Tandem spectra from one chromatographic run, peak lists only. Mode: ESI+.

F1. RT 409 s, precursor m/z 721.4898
BEGIN PEAKS
152.1130 -> I=786
165.9910 -> I=704
234.1710 -> I=737
318.9430 -> I=835
351.1096 -> I=753
375.9008 -> I=720
498.2926 -> I=704
589.2669 -> I=999
712.9795 -> I=770
719.9854 -> I=737
END PEAKS

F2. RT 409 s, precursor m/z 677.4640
BEGIN PEAKS
181.0902 -> I=869
218.1213 -> I=608
221.0069 -> I=608
235.1680 -> I=739
239.0142 -> I=999
329.1143 -> I=782
362.1071 -> I=623
538.4004 -> I=898
540.3996 -> I=912
668.9634 -> I=680
END PEAKS

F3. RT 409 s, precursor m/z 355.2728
BEGIN PEAKS
105.0673 -> I=451
131.0748 -> I=462
133.0640 -> I=999
150.0872 -> I=451
173.1336 -> I=505
187.1396 -> I=430
200.0176 -> I=494
223.0996 -> I=451
244.1838 -> I=462
258.1212 -> I=440
END PEAKS

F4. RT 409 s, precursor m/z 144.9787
BEGIN PEAKS
75.0155 -> I=38
121.9643 -> I=435
131.9620 -> I=999
133.9525 -> I=191
END PEAKS

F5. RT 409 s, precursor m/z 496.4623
BEGIN PEAKS
102.0925 -> I=313
167.0929 -> I=269
178.8686 -> I=252
196.1714 -> I=280
310.0623 -> I=269
339.3202 -> I=549
368.3528 -> I=291
396.3850 -> I=999
422.4068 -> I=357
494.2533 -> I=252
END PEAKS

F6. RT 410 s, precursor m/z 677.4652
BEGIN PEAKS
155.0657 -> I=879
221.9477 -> I=775
360.6543 -> I=827
423.1395 -> I=845
466.8082 -> I=775
536.8799 -> I=809
537.3928 -> I=999
574.3558 -> I=845
613.3769 -> I=862
626.3799 -> I=879
END PEAKS

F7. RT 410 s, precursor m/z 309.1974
BEGIN PEAKS
128.9852 -> I=353
146.9944 -> I=346
148.9987 -> I=353
165.0027 -> I=377
182.9952 -> I=999
195.0997 -> I=353
202.0044 -> I=353
205.8757 -> I=438
221.0324 -> I=346
252.1035 -> I=323
END PEAKS

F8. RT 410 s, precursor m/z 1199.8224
BEGIN PEAKS
107.9667 -> I=58
414.9501 -> I=67
494.1031 -> I=61
537.3936 -> I=999
538.3978 -> I=340
539.4021 -> I=261
540.3883 -> I=98
608.5359 -> I=61
685.4334 -> I=246
686.4435 -> I=110
END PEAKS

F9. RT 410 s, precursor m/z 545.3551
BEGIN PEAKS
157.0125 -> I=595
171.0110 -> I=550
180.9451 -> I=786
190.9436 -> I=595
219.0071 -> I=584
222.9659 -> I=999
329.1052 -> I=921
405.2965 -> I=561
509.1613 -> I=842
509.2152 -> I=640
END PEAKS

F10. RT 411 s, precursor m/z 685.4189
BEGIN PEAKS
201.1086 -> I=745
205.0597 -> I=654
236.1275 -> I=781
273.1426 -> I=763
332.7787 -> I=799
429.0764 -> I=872
537.3912 -> I=654
538.4186 -> I=708
543.7271 -> I=999
666.5978 -> I=854
END PEAKS

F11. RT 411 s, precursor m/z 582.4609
BEGIN PEAKS
102.0885 -> I=355
124.1169 -> I=163
128.1044 -> I=163
170.9329 -> I=204
203.0168 -> I=170
214.1214 -> I=185
285.1130 -> I=204
311.2942 -> I=528
368.3478 -> I=999
369.3557 -> I=342
END PEAKS

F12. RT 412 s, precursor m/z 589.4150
BEGIN PEAKS
172.9686 -> I=39
173.1257 -> I=47
201.0831 -> I=38
235.0826 -> I=55
238.9773 -> I=41
265.8497 -> I=39
393.2224 -> I=44
494.5233 -> I=39
563.1676 -> I=42
589.4233 -> I=999
END PEAKS

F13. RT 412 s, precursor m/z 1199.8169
BEGIN PEAKS
333.1127 -> I=48
486.9484 -> I=50
536.2576 -> I=58
537.3936 -> I=999
538.3961 -> I=307
539.3875 -> I=57
685.4409 -> I=167
686.4355 -> I=77
689.2820 -> I=57
691.2689 -> I=58
END PEAKS

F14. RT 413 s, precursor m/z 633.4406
BEGIN PEAKS
101.0634 -> I=500
144.9598 -> I=487
158.9662 -> I=549
181.9509 -> I=487
219.0039 -> I=500
223.9476 -> I=475
230.9867 -> I=487
437.2156 -> I=487
537.4073 -> I=999
624.2341 -> I=487
END PEAKS

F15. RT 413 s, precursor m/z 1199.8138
BEGIN PEAKS
199.7643 -> I=53
536.7595 -> I=60
537.3911 -> I=999
538.3979 -> I=468
538.4489 -> I=87
539.3948 -> I=248
685.4320 -> I=159
686.4236 -> I=133
687.4373 -> I=66
691.4760 -> I=59
END PEAKS

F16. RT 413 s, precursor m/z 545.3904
BEGIN PEAKS
162.9420 -> I=139
164.9289 -> I=141
167.0234 -> I=81
179.8148 -> I=79
219.0017 -> I=95
263.0304 -> I=81
289.0145 -> I=79
471.1525 -> I=82
509.1383 -> I=102
545.3979 -> I=999
END PEAKS

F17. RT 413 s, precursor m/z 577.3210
BEGIN PEAKS
59.9089 -> I=255
178.9404 -> I=229
186.9451 -> I=245
187.0769 -> I=286
240.9579 -> I=905
242.9553 -> I=999
409.1419 -> I=390
409.1663 -> I=380
468.3657 -> I=245
577.3289 -> I=229
END PEAKS

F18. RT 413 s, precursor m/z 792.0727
BEGIN PEAKS
216.9827 -> I=628
385.1692 -> I=570
395.0912 -> I=330
450.2987 -> I=528
450.7905 -> I=544
534.3853 -> I=999
534.8819 -> I=769
537.3865 -> I=445
544.8781 -> I=303
760.6245 -> I=303
END PEAKS

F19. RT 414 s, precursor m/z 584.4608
BEGIN PEAKS
132.0792 -> I=418
162.9788 -> I=463
177.1107 -> I=472
200.2287 -> I=436
219.0157 -> I=436
237.0335 -> I=500
242.1476 -> I=418
294.2113 -> I=427
368.3528 -> I=999
550.5797 -> I=599
END PEAKS

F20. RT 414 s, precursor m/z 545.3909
BEGIN PEAKS
149.1376 -> I=574
162.9363 -> I=818
164.9207 -> I=808
169.0177 -> I=584
181.1571 -> I=999
255.2161 -> I=606
329.0996 -> I=733
349.1833 -> I=733
428.2516 -> I=584
511.7058 -> I=606
END PEAKS

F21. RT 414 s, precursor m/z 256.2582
BEGIN PEAKS
101.9095 -> I=894
102.0904 -> I=859
146.0618 -> I=999
170.0932 -> I=894
171.1047 -> I=894
180.1725 -> I=736
184.1132 -> I=930
201.8712 -> I=719
214.0717 -> I=894
241.1698 -> I=877
END PEAKS

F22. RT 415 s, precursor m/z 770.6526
BEGIN PEAKS
142.0960 -> I=98
143.0162 -> I=999
144.0169 -> I=171
161.0239 -> I=126
213.2019 -> I=101
256.2621 -> I=309
257.2636 -> I=164
329.2098 -> I=357
330.2117 -> I=103
348.1878 -> I=108
END PEAKS

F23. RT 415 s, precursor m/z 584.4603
BEGIN PEAKS
115.0423 -> I=604
133.0877 -> I=654
134.0630 -> I=641
135.1228 -> I=555
159.1117 -> I=617
182.9402 -> I=604
211.0972 -> I=641
248.0586 -> I=567
308.2947 -> I=604
368.3565 -> I=999
END PEAKS

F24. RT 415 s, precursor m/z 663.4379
BEGIN PEAKS
111.9508 -> I=178
285.7011 -> I=221
345.1621 -> I=307
495.2655 -> I=253
496.2668 -> I=218
537.3932 -> I=268
551.3338 -> I=999
552.3106 -> I=218
607.3860 -> I=557
608.3950 -> I=542
END PEAKS

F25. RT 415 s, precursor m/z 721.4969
BEGIN PEAKS
189.9929 -> I=338
230.0952 -> I=316
321.1789 -> I=389
387.3593 -> I=330
538.3953 -> I=367
539.3956 -> I=330
571.2825 -> I=404
587.4704 -> I=353
685.4247 -> I=455
721.5033 -> I=999
END PEAKS

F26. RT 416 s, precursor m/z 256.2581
BEGIN PEAKS
102.0906 -> I=459
121.0604 -> I=240
156.0785 -> I=245
171.1032 -> I=494
172.1072 -> I=235
200.1894 -> I=260
215.9485 -> I=255
226.1240 -> I=250
238.2025 -> I=229
256.2608 -> I=999
END PEAKS

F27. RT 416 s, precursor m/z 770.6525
BEGIN PEAKS
104.0384 -> I=119
143.0161 -> I=999
256.2619 -> I=259
257.1309 -> I=98
257.2664 -> I=140
257.9262 -> I=102
266.2522 -> I=112
329.2103 -> I=112
333.2180 -> I=98
396.2791 -> I=98
END PEAKS

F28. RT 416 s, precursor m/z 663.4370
BEGIN PEAKS
345.1600 -> I=350
402.2207 -> I=537
439.2110 -> I=393
495.2672 -> I=762
496.2691 -> I=375
551.3229 -> I=805
552.3358 -> I=425
607.3500 -> I=456
607.3890 -> I=999
663.4465 -> I=431
END PEAKS

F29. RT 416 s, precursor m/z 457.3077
BEGIN PEAKS
51.0802 -> I=968
102.0785 -> I=999
103.0743 -> I=745
226.1333 -> I=935
240.1572 -> I=729
262.1431 -> I=888
346.0187 -> I=793
382.2643 -> I=840
405.2201 -> I=729
427.4533 -> I=745
END PEAKS

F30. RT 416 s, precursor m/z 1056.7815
BEGIN PEAKS
537.3929 -> I=996
538.3971 -> I=999
539.3966 -> I=419
540.3939 -> I=103
END PEAKS

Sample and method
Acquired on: maXis
Run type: standard
Dose: 10 µM
Extract: methanol
Data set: NIH Pharmacologically Active Library
